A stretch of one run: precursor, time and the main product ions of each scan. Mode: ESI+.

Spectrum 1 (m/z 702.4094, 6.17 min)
81.071: 28; 95.080: 27; 107.089: 26; 187.111: 25; 189.113: 39; 201.115: 29; 202.087: 24; 227.128: 55; 352.225: 25; 477.204: 25; 605.422: 999; 606.427: 289; 607.426: 39; 621.397: 29; 699.433: 30; 700.447: 46; 702.399: 35; 702.416: 29

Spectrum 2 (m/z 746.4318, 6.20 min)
97.099: 67; 107.090: 54; 133.104: 44; 138.096: 40; 163.072: 45; 227.130: 78; 227.201: 223; 228.207: 109; 292.203: 42; 293.219: 57; 345.170: 43; 365.108: 49; 481.712: 43; 649.448: 999; 650.449: 246; 651.462: 46; 693.404: 52; 731.443: 51

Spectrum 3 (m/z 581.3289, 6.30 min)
184.073: 176; 207.104: 103; 211.097: 337; 227.128: 168; 273.270: 100; 283.151: 117; 305.209: 100; 325.193: 106; 344.294: 100; 371.237: 119; 393.225: 584; 395.236: 128; 401.201: 100; 401.241: 109; 411.078: 119; 437.212: 155; 579.347: 187; 581.330: 999

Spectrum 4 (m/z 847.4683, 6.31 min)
184.073: 38; 227.132: 62; 228.131: 41; 229.134: 35; 245.147: 69; 246.141: 49; 255.222: 35; 273.147: 41; 347.101: 40; 393.279: 36; 395.268: 36; 429.167: 47; 591.181: 36; 591.231: 95; 659.363: 38; 844.474: 39; 845.474: 40; 847.464: 999

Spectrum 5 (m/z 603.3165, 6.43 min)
97.101: 60; 111.111: 60; 125.096: 78; 127.112: 69; 189.118: 89; 207.104: 60; 219.135: 67; 231.116: 60; 252.180: 71; 261.122: 78; 271.187: 63; 284.228: 61; 299.261: 67; 317.142: 61; 484.372: 75; 559.337: 61; 601.368: 125; 603.313: 999

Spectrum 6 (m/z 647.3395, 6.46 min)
84.086: 38; 123.118: 39; 125.090: 47; 133.086: 55; 173.133: 49; 179.073: 44; 205.122: 67; 221.156: 42; 225.124: 42; 227.126: 41; 237.235: 41; 288.166: 43; 347.247: 39; 403.274: 39; 463.258: 40; 513.285: 40; 527.390: 108; 647.340: 999

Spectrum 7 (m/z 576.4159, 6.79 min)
123.043: 43; 126.099: 35; 136.121: 38; 168.110: 41; 177.110: 42; 178.119: 48; 204.999: 36; 227.112: 50; 242.277: 40; 245.124: 40; 251.131: 38; 286.320: 36; 317.193: 38; 343.223: 41; 420.335: 36; 479.395: 57; 515.268: 40; 576.415: 999

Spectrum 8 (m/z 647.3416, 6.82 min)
93.068: 32; 105.072: 35; 135.085: 29; 145.100: 49; 249.108: 40; 333.163: 32; 405.192: 37; 441.334: 31; 480.284: 29; 527.397: 66; 528.398: 30; 529.395: 38; 551.350: 30; 613.281: 29; 627.442: 30; 645.391: 70; 645.442: 42; 647.339: 999

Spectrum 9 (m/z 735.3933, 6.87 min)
121.104: 38; 143.005: 30; 157.128: 36; 177.112: 36; 183.102: 53; 240.189: 32; 241.165: 37; 263.202: 34; 291.198: 30; 353.227: 37; 363.192: 35; 480.847: 32; 510.340: 34; 575.360: 30; 579.073: 36; 615.442: 40; 733.449: 64; 735.392: 999

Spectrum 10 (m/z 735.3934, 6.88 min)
101.072: 35; 147.077: 34; 151.074: 51; 179.106: 45; 188.107: 40; 245.187: 37; 319.231: 35; 329.145: 38; 380.172: 36; 616.427: 35; 633.449: 42; 634.457: 55; 635.455: 61; 701.395: 35; 717.453: 42; 719.428: 35; 733.430: 66; 735.395: 999

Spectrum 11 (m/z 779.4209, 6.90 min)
137.134: 80; 162.087: 66; 163.114: 90; 165.092: 85; 184.074: 99; 253.139: 75; 313.247: 61; 345.178: 66; 391.256: 68; 417.315: 63; 429.258: 64; 433.241: 87; 584.992: 61; 659.472: 63; 679.477: 108; 775.482: 89; 777.478: 118; 779.421: 999

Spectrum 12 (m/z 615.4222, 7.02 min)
90.976: 68; 137.132: 64; 140.071: 68; 181.174: 62; 185.133: 71; 201.126: 98; 220.216: 60; 223.139: 60; 228.137: 59; 250.167: 64; 252.054: 59; 255.235: 64; 345.198: 75; 357.224: 66; 436.134: 60; 439.284: 62; 495.375: 64; 615.420: 999

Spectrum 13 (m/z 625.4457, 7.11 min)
147.118: 39; 188.115: 33; 254.933: 34; 289.948: 55; 291.927: 38; 311.290: 46; 393.968: 52; 419.330: 49; 437.337: 45; 475.984: 54; 477.988: 91; 540.008: 160; 541.008: 94; 542.018: 43; 558.017: 82; 622.028: 999; 623.033: 369; 625.448: 39

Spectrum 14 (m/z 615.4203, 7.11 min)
97.070: 55; 155.147: 66; 181.100: 59; 215.145: 67; 217.042: 62; 240.180: 59; 246.977: 62; 249.112: 61; 261.222: 66; 273.191: 66; 291.193: 57; 305.192: 59; 317.172: 71; 363.238: 64; 395.300: 61; 613.244: 57; 613.417: 81; 615.422: 999

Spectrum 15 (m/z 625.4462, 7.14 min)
155.143: 45; 197.136: 42; 229.159: 93; 299.196: 56; 351.959: 46; 393.971: 57; 413.981: 64; 415.967: 52; 419.333: 43; 437.342: 53; 475.996: 49; 477.987: 97; 540.003: 143; 541.007: 74; 558.016: 79; 622.027: 999; 623.030: 359; 623.449: 54

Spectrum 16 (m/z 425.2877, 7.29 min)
93.072: 16; 99.042: 14; 101.071: 16; 109.104: 12; 149.134: 14; 164.926: 14; 165.161: 16; 177.095: 15; 219.176: 14; 267.268: 16; 274.074: 18; 299.185: 15; 320.295: 19; 322.309: 35; 324.323: 106; 325.329: 18; 371.236: 17; 425.288: 999

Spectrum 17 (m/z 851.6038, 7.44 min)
60.053: 13; 151.113: 13; 166.092: 14; 167.112: 13; 168.030: 14; 174.157: 15; 184.073: 17; 189.119: 14; 193.126: 13; 227.132: 18; 505.307: 19; 576.502: 15; 681.723: 14; 835.550: 14; 849.458: 14; 849.506: 17; 849.549: 26; 851.605: 999

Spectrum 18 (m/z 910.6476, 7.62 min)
83.050: 22; 136.073: 23; 151.040: 22; 185.074: 22; 223.091: 22; 226.939: 21; 242.850: 22; 258.145: 24; 337.148: 30; 505.345: 30; 509.342: 40; 510.351: 22; 515.381: 22; 593.350: 24; 795.449: 30; 908.590: 22; 909.044: 42; 910.652: 999

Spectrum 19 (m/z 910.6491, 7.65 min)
135.122: 19; 165.088: 20; 283.071: 21; 327.231: 22; 337.287: 21; 437.229: 20; 481.366: 25; 507.363: 28; 508.346: 25; 509.364: 25; 524.385: 22; 554.352: 23; 585.279: 19; 703.514: 21; 906.597: 25; 907.575: 42; 908.614: 21; 910.649: 999

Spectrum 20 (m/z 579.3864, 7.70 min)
147.084: 80; 147.118: 69; 157.106: 84; 161.100: 82; 172.089: 78; 195.178: 65; 219.218: 74; 289.219: 86; 313.270: 78; 338.356: 67; 363.196: 74; 387.205: 80; 523.362: 76; 561.373: 65; 577.307: 116; 577.383: 82; 577.405: 139; 579.387: 999

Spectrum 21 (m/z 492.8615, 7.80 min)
91.058: 593; 111.084: 999; 117.094: 484; 123.043: 593; 124.083: 546; 153.053: 500; 176.001: 515; 181.099: 562; 185.158: 734; 189.015: 500; 251.053: 593; 252.059: 765; 300.154: 546; 369.263: 500; 370.272: 500; 387.268: 578; 429.281: 562; 463.809: 702

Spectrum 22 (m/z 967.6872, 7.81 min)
115.111: 13; 117.092: 13; 173.153: 35; 174.156: 16; 231.193: 13; 232.203: 25; 260.049: 12; 351.188: 15; 439.337: 18; 449.320: 17; 549.366: 17; 559.403: 13; 571.355: 19; 709.342: 13; 963.722: 18; 964.748: 14; 965.618: 12; 967.690: 999

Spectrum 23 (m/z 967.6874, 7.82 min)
115.110: 17; 149.096: 11; 173.152: 32; 174.162: 16; 175.137: 18; 206.093: 11; 213.096: 10; 223.096: 10; 251.191: 12; 348.178: 10; 438.175: 9; 489.317: 10; 495.304: 11; 605.397: 10; 659.441: 11; 964.734: 14; 965.747: 11; 967.690: 999

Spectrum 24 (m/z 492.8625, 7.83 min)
95.050: 528; 109.068: 556; 133.104: 757; 151.150: 556; 153.051: 542; 173.151: 827; 180.971: 528; 197.153: 471; 209.080: 670; 219.035: 485; 231.231: 500; 239.119: 485; 309.122: 514; 331.209: 642; 371.234: 999; 388.296: 500; 389.249: 542; 390.229: 542

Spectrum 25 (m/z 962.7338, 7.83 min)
115.113: 299; 116.114: 94; 117.090: 138; 118.096: 49; 173.155: 999; 174.158: 106; 175.136: 109; 190.158: 62; 227.206: 50; 231.196: 298; 233.176: 150; 249.206: 62; 289.245: 52; 297.226: 50; 347.283: 64; 425.310: 54; 591.353: 55; 962.733: 389

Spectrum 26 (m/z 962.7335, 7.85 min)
97.105: 123; 115.113: 395; 117.093: 293; 173.154: 999; 174.157: 239; 191.152: 72; 231.196: 217; 232.198: 105; 233.174: 104; 268.162: 87; 289.212: 61; 289.239: 90; 303.160: 71; 347.284: 112; 369.231: 66; 541.406: 66; 959.640: 65; 962.730: 367

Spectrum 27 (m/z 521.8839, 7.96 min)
118.097: 626; 135.085: 593; 188.074: 626; 195.136: 542; 205.202: 576; 228.138: 610; 231.143: 643; 265.138: 525; 275.282: 626; 311.217: 525; 311.293: 542; 389.253: 542; 461.303: 525; 483.352: 576; 503.323: 643; 505.328: 711; 519.365: 999; 520.362: 525

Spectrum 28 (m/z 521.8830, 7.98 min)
117.094: 465; 173.155: 999; 175.079: 320; 177.112: 305; 333.190: 412; 369.261: 282; 371.239: 686; 387.268: 282; 389.244: 496; 427.309: 282; 429.291: 336; 430.282: 625; 445.309: 381; 487.331: 610; 505.325: 328; 519.329: 412; 519.357: 503; 520.370: 282

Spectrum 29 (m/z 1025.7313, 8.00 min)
115.111: 24; 115.956: 10; 117.092: 35; 159.140: 15; 173.155: 70; 174.155: 14; 282.264: 11; 286.113: 12; 318.175: 10; 333.171: 12; 349.275: 10; 505.338: 11; 561.373: 14; 587.544: 10; 1021.764: 26; 1022.781: 23; 1023.787: 15; 1025.731: 999

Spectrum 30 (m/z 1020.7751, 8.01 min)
115.111: 571; 117.091: 79; 157.121: 114; 173.155: 999; 174.158: 145; 175.132: 204; 231.194: 306; 232.200: 165; 233.175: 110; 289.240: 145; 291.217: 76; 309.229: 110; 493.354: 68; 505.352: 74; 534.376: 81; 562.376: 75; 753.008: 64; 1020.776: 598

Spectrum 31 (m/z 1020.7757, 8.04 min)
115.113: 368; 116.118: 158; 117.091: 680; 171.139: 100; 173.153: 999; 174.156: 107; 175.134: 275; 223.100: 102; 231.193: 568; 291.214: 185; 347.280: 110; 493.345: 97; 505.358: 102; 531.369: 110; 561.384: 171; 797.844: 97; 1017.679: 115; 1020.776: 765

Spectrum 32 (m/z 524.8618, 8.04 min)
107.087: 41; 135.116: 35; 173.154: 36; 191.105: 72; 209.124: 45; 217.203: 42; 273.208: 35; 308.174: 35; 369.250: 54; 371.243: 39; 389.281: 38; 427.303: 68; 485.347: 42; 491.376: 37; 505.349: 37; 522.387: 40; 522.595: 146; 524.863: 999

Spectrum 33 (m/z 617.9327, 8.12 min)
89.060: 403; 133.088: 534; 149.102: 255; 261.148: 290; 274.928: 261; 335.183: 392; 393.976: 318; 397.385: 278; 415.976: 318; 455.379: 324; 475.261: 278; 475.989: 352; 477.987: 505; 540.005: 999; 558.019: 324; 597.566: 312; 615.427: 607; 616.424: 352

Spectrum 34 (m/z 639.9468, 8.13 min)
95.089: 65; 128.066: 77; 158.131: 67; 177.115: 62; 189.089: 62; 195.103: 100; 195.139: 69; 213.157: 58; 277.195: 63; 313.172: 60; 315.155: 69; 365.195: 63; 449.332: 83; 493.335: 60; 495.344: 65; 582.409: 62; 637.336: 97; 637.441: 999

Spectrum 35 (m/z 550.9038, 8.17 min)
115.112: 500; 117.090: 522; 133.085: 404; 173.154: 999; 174.154: 228; 175.137: 217; 231.196: 228; 311.220: 209; 369.264: 283; 371.237: 290; 387.273: 257; 389.250: 353; 421.247: 261; 427.301: 250; 429.282: 573; 485.341: 239; 487.327: 353; 549.375: 753

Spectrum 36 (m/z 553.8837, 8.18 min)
115.117: 22; 173.154: 76; 211.094: 31; 231.197: 17; 283.177: 21; 311.216: 22; 313.198: 25; 369.267: 17; 371.238: 28; 387.266: 19; 429.279: 37; 445.310: 16; 485.341: 17; 487.325: 15; 551.390: 120; 551.625: 42; 553.883: 999

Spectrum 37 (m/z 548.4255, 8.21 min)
115.111: 497; 117.092: 678; 171.103: 288; 173.154: 999; 175.131: 283; 211.092: 234; 227.129: 585; 233.176: 453; 267.132: 239; 312.229: 239; 385.248: 234; 427.307: 312; 429.288: 502; 447.298: 224; 487.321: 273; 511.396: 322; 543.387: 288; 546.363: 336

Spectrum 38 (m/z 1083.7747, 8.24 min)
99.077: 31; 100.085: 33; 115.114: 31; 117.084: 31; 159.119: 30; 173.155: 66; 197.091: 30; 227.124: 42; 231.191: 52; 251.125: 30; 419.299: 33; 589.417: 40; 617.398: 35; 617.436: 56; 1079.666: 49; 1079.796: 36; 1081.830: 32; 1083.772: 999

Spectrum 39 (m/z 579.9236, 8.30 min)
113.060: 219; 115.072: 252; 115.114: 380; 117.093: 523; 173.154: 695; 183.121: 176; 231.200: 285; 233.179: 176; 239.125: 224; 369.259: 195; 371.239: 200; 413.273: 190; 429.287: 461; 430.298: 243; 485.349: 185; 487.324: 214; 577.404: 999; 578.415: 514

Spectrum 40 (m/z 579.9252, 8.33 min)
115.112: 389; 117.091: 327; 173.154: 999; 175.134: 155; 231.194: 283; 233.177: 203; 311.223: 232; 331.213: 130; 369.259: 247; 370.254: 130; 371.242: 419; 427.302: 191; 445.314: 168; 505.332: 172; 543.694: 190; 563.382: 195; 577.405: 205; 578.413: 144

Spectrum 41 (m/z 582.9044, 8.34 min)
115.110: 13; 149.094: 15; 167.076: 11; 173.154: 38; 183.104: 17; 231.193: 12; 273.171: 12; 275.165: 13; 293.175: 22; 311.222: 25; 369.257: 15; 371.241: 12; 427.305: 12; 429.285: 16; 445.308: 14; 447.290: 16; 485.345: 19; 582.904: 999

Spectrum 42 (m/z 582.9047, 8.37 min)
115.112: 22; 117.091: 18; 167.105: 18; 173.155: 35; 195.100: 15; 231.195: 15; 275.165: 18; 293.175: 18; 311.221: 30; 371.246: 14; 387.269: 20; 429.280: 28; 445.321: 15; 447.300: 14; 487.334: 17; 545.362: 16; 563.375: 16; 582.904: 999

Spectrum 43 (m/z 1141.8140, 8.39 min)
115.109: 24; 173.153: 67; 174.158: 30; 175.162: 24; 305.185: 26; 309.188: 26; 406.215: 23; 458.225: 24; 477.356: 24; 581.457: 26; 589.408: 30; 635.424: 27; 663.475: 24; 1134.298: 27; 1137.865: 33; 1138.858: 30; 1139.795: 39; 1141.814: 999

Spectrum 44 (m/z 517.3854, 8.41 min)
67.917: 39; 96.089: 39; 107.052: 39; 112.043: 38; 123.139: 45; 165.095: 41; 172.133: 37; 174.122: 38; 177.094: 48; 227.134: 39; 235.128: 82; 261.146: 999; 262.150: 225; 299.244: 39; 349.271: 39; 471.950: 41; 515.361: 84; 517.383: 365

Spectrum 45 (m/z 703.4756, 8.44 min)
173.159: 54; 175.097: 54; 209.120: 53; 249.109: 353; 313.270: 62; 399.197: 50; 401.222: 56; 403.252: 47; 415.232: 49; 417.230: 54; 447.236: 256; 449.242: 72; 543.366: 136; 544.365: 53; 545.374: 58; 561.433: 51; 701.499: 195; 703.476: 999

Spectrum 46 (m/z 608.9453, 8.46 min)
101.070: 358; 117.092: 635; 149.093: 308; 173.154: 999; 174.156: 278; 177.131: 333; 183.101: 308; 231.195: 617; 255.159: 358; 292.152: 339; 311.228: 524; 329.184: 278; 371.240: 321; 389.252: 382; 429.288: 382; 485.333: 302; 503.357: 290; 605.417: 314

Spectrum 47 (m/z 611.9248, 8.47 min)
87.043: 22; 115.113: 29; 125.095: 19; 173.154: 23; 174.157: 20; 195.137: 18; 231.196: 29; 255.232: 18; 273.165: 19; 283.160: 19; 369.261: 31; 389.255: 21; 409.346: 22; 427.355: 19; 429.283: 23; 487.324: 20; 609.451: 23; 611.924: 999

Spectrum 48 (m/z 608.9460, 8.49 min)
115.112: 342; 117.090: 424; 173.155: 999; 231.198: 200; 289.237: 109; 311.219: 100; 331.215: 108; 369.263: 179; 370.265: 101; 371.241: 142; 387.276: 100; 427.303: 171; 429.283: 148; 446.316: 97; 485.348: 173; 505.330: 110; 543.383: 127; 561.401: 104

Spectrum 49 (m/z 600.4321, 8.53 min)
115.112: 364; 117.092: 541; 173.154: 999; 174.162: 128; 175.129: 115; 231.197: 151; 311.218: 236; 313.200: 155; 345.202: 471; 369.256: 228; 371.239: 307; 387.273: 170; 427.301: 204; 429.281: 190; 445.312: 109; 485.349: 166; 487.326: 196; 503.361: 119

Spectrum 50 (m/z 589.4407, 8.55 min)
124.083: 311; 173.109: 311; 177.091: 270; 195.050: 270; 261.147: 278; 279.168: 270; 307.197: 557; 324.221: 270; 333.166: 467; 391.312: 319; 411.360: 565; 427.352: 459; 431.320: 270; 459.278: 270; 586.416: 287; 586.828: 344; 587.425: 450; 587.545: 999

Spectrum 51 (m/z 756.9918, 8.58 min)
87.043: 243; 133.093: 123; 184.071: 108; 203.126: 125; 205.088: 87; 261.172: 93; 341.157: 87; 341.191: 180; 417.262: 89; 418.246: 85; 447.309: 82; 501.281: 97; 503.296: 169; 521.347: 99; 601.445: 114; 655.407: 99; 755.477: 97; 756.989: 999

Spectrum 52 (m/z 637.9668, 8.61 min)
115.111: 716; 117.091: 663; 118.095: 601; 157.091: 548; 173.154: 999; 225.053: 389; 225.075: 486; 231.197: 999; 311.216: 742; 387.279: 495; 389.218: 504; 429.288: 513; 467.320: 433; 485.352: 442; 561.385: 407; 634.434: 928; 635.441: 760; 636.444: 645

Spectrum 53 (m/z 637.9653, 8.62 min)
115.112: 315; 117.091: 321; 173.153: 999; 199.097: 150; 231.197: 221; 233.172: 176; 369.261: 223; 371.241: 329; 427.302: 195; 429.285: 365; 430.286: 176; 486.348: 166; 503.357: 150; 505.331: 168; 563.376: 176; 621.415: 145; 622.421: 152; 635.450: 197

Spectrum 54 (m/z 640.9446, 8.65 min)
115.111: 24; 117.090: 13; 173.154: 23; 231.197: 12; 311.221: 16; 369.262: 14; 371.238: 13; 372.244: 9; 387.276: 7; 427.299: 7; 429.284: 13; 445.313: 11; 485.341: 8; 487.317: 8; 543.387: 10; 640.945: 999

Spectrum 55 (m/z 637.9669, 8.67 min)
115.112: 445; 117.091: 359; 173.154: 999; 175.132: 163; 185.134: 166; 231.197: 240; 233.176: 120; 311.221: 179; 313.201: 117; 369.263: 184; 371.240: 232; 387.270: 140; 427.305: 151; 429.284: 200; 445.314: 144; 563.376: 143; 601.428: 165; 621.412: 129

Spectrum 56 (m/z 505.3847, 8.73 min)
135.124: 38; 147.113: 35; 182.089: 47; 184.888: 25; 203.079: 42; 249.147: 46; 251.128: 36; 335.140: 38; 445.218: 37; 448.268: 29; 457.271: 46; 503.282: 92; 503.362: 25; 505.387: 999

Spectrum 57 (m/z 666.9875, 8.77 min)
115.113: 618; 117.091: 457; 173.154: 999; 175.133: 160; 217.085: 172; 231.195: 434; 369.261: 288; 385.227: 160; 387.275: 189; 427.307: 181; 429.277: 198; 430.285: 184; 445.311: 175; 485.347: 207; 487.319: 210; 544.385: 204; 664.467: 381; 665.481: 256

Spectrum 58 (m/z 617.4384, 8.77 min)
221.121: 48; 259.170: 50; 263.126: 72; 317.169: 57; 331.152: 112; 333.168: 420; 333.208: 102; 334.167: 48; 335.180: 94; 373.954: 52; 393.358: 54; 475.986: 51; 477.992: 58; 540.005: 67; 615.181: 46; 615.422: 216; 615.578: 83; 617.437: 999

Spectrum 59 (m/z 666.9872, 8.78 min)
115.111: 463; 117.092: 421; 173.154: 999; 175.134: 186; 231.197: 534; 233.175: 227; 311.218: 268; 313.199: 146; 369.261: 181; 371.238: 296; 387.272: 250; 427.303: 229; 429.280: 224; 445.307: 159; 485.349: 175; 487.320: 229; 543.390: 152; 659.470: 168

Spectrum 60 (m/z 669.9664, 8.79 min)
115.112: 16; 117.091: 25; 173.154: 63; 174.156: 15; 231.196: 15; 311.222: 18; 369.258: 18; 371.240: 18; 411.360: 14; 417.224: 25; 427.309: 14; 429.284: 19; 445.314: 12; 487.325: 16; 621.417: 11; 667.133: 13; 668.453: 12; 669.965: 999

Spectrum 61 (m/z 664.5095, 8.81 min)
115.077: 74; 115.111: 393; 117.090: 402; 173.154: 999; 174.158: 116; 175.133: 144; 231.195: 276; 233.174: 215; 311.222: 80; 369.262: 114; 371.243: 161; 387.274: 79; 427.299: 111; 429.281: 159; 487.324: 129; 543.385: 100; 545.364: 74; 661.474: 84

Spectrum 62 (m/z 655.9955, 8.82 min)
99.079: 217; 115.112: 443; 117.092: 669; 173.154: 999; 231.197: 228; 233.177: 328; 311.218: 176; 369.264: 249; 371.241: 341; 399.214: 235; 401.231: 260; 411.358: 235; 429.281: 291; 485.342: 181; 487.323: 183; 503.356: 179; 544.396: 170; 601.432: 176

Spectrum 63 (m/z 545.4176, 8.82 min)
134.082: 71; 135.115: 69; 165.126: 67; 261.145: 999; 261.225: 80; 262.147: 155; 263.155: 73; 275.170: 73; 281.128: 71; 289.177: 400; 290.182: 144; 291.198: 200; 295.910: 75; 323.257: 65; 407.189: 71; 542.393: 67; 543.337: 77; 543.401: 73

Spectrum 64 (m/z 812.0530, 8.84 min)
87.043: 999; 203.128: 498; 233.177: 208; 261.119: 159; 341.193: 236; 399.236: 196; 418.250: 228; 475.301: 159; 479.299: 159; 533.341: 159; 559.348: 212; 634.573: 245; 649.431: 188; 707.450: 179; 808.550: 167; 809.552: 330; 809.763: 163; 810.548: 200

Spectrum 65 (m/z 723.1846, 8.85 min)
87.043: 762; 115.112: 799; 117.093: 829; 173.153: 999; 175.131: 363; 231.197: 740; 233.177: 621; 311.213: 385; 311.298: 370; 371.243: 488; 379.253: 340; 429.287: 326; 467.277: 459; 485.347: 392; 487.331: 400; 503.357: 414; 720.506: 644; 721.517: 555

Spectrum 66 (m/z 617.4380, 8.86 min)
125.095: 44; 180.098: 43; 199.115: 41; 259.167: 45; 289.944: 43; 307.187: 52; 317.168: 67; 331.947: 47; 333.166: 226; 359.221: 46; 361.234: 41; 363.189: 53; 382.965: 40; 415.974: 47; 540.013: 46; 615.426: 60; 615.579: 132; 617.438: 999

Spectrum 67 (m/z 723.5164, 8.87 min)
101.070: 422; 115.112: 458; 117.091: 422; 173.153: 999; 175.135: 458; 199.174: 351; 214.155: 440; 231.196: 666; 233.176: 404; 261.174: 303; 283.264: 351; 371.240: 494; 427.296: 321; 429.276: 410; 504.367: 375; 679.457: 399; 720.507: 749; 721.512: 619

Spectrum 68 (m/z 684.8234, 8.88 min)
115.110: 387; 117.091: 455; 157.126: 274; 173.155: 999; 175.133: 299; 231.197: 436; 233.176: 255; 371.239: 255; 372.249: 235; 401.231: 705; 402.232: 235; 403.242: 411; 429.267: 362; 487.327: 255; 601.429: 235; 621.397: 240; 662.447: 255; 679.462: 475

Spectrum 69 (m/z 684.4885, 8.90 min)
115.111: 362; 117.091: 775; 173.155: 928; 231.196: 547; 233.177: 271; 289.236: 224; 311.221: 248; 387.278: 287; 401.230: 999; 402.238: 358; 403.246: 779; 427.301: 256; 429.264: 559; 485.342: 236; 543.380: 252; 603.408: 252; 681.456: 256; 682.479: 279

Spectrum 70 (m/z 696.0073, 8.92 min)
115.110: 232; 117.091: 245; 173.154: 999; 175.132: 204; 231.195: 625; 232.199: 130; 277.151: 128; 309.279: 145; 369.265: 185; 371.241: 195; 429.282: 245; 441.334: 128; 487.326: 165; 543.392: 132; 601.423: 198; 629.416: 135; 692.486: 130; 693.468: 300

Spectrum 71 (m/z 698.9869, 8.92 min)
115.112: 27; 173.155: 72; 219.062: 23; 231.199: 51; 255.155: 25; 261.148: 43; 361.230: 21; 369.259: 28; 371.236: 30; 415.210: 23; 417.225: 75; 429.289: 26; 445.317: 20; 485.339: 26; 629.416: 29; 675.452: 21; 697.467: 26; 698.987: 999

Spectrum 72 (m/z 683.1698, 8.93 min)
115.110: 293; 117.090: 625; 173.155: 999; 175.134: 586; 214.156: 199; 231.196: 456; 233.176: 599; 255.159: 241; 291.219: 192; 313.196: 195; 399.766: 241; 401.232: 719; 402.231: 270; 429.264: 368; 445.311: 247; 487.326: 228; 679.466: 283; 681.437: 234

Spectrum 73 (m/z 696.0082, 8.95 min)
115.112: 371; 117.091: 297; 173.153: 999; 174.159: 96; 175.133: 115; 185.135: 124; 214.153: 99; 231.196: 287; 233.175: 167; 289.239: 89; 311.219: 89; 369.260: 165; 371.240: 197; 387.273: 112; 429.282: 245; 485.342: 99; 487.325: 82; 503.355: 98

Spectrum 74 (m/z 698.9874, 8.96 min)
115.112: 32; 117.091: 8; 173.154: 57; 174.157: 14; 185.134: 8; 214.156: 7; 231.195: 17; 311.220: 8; 369.261: 14; 371.243: 23; 387.271: 7; 417.227: 15; 427.302: 12; 429.281: 16; 505.335: 8; 621.423: 7; 679.462: 8; 698.988: 999

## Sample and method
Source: Homo sapiens
Instrument: maXis
Preparation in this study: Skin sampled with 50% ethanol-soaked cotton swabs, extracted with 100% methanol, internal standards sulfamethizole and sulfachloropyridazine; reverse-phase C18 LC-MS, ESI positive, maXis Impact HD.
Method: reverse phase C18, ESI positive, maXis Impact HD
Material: hand skin swab
Clinical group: transplant recipients, chronic illness
Extract: methanol 100%
Time: lab visit
Treatment: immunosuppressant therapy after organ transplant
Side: Right
Study: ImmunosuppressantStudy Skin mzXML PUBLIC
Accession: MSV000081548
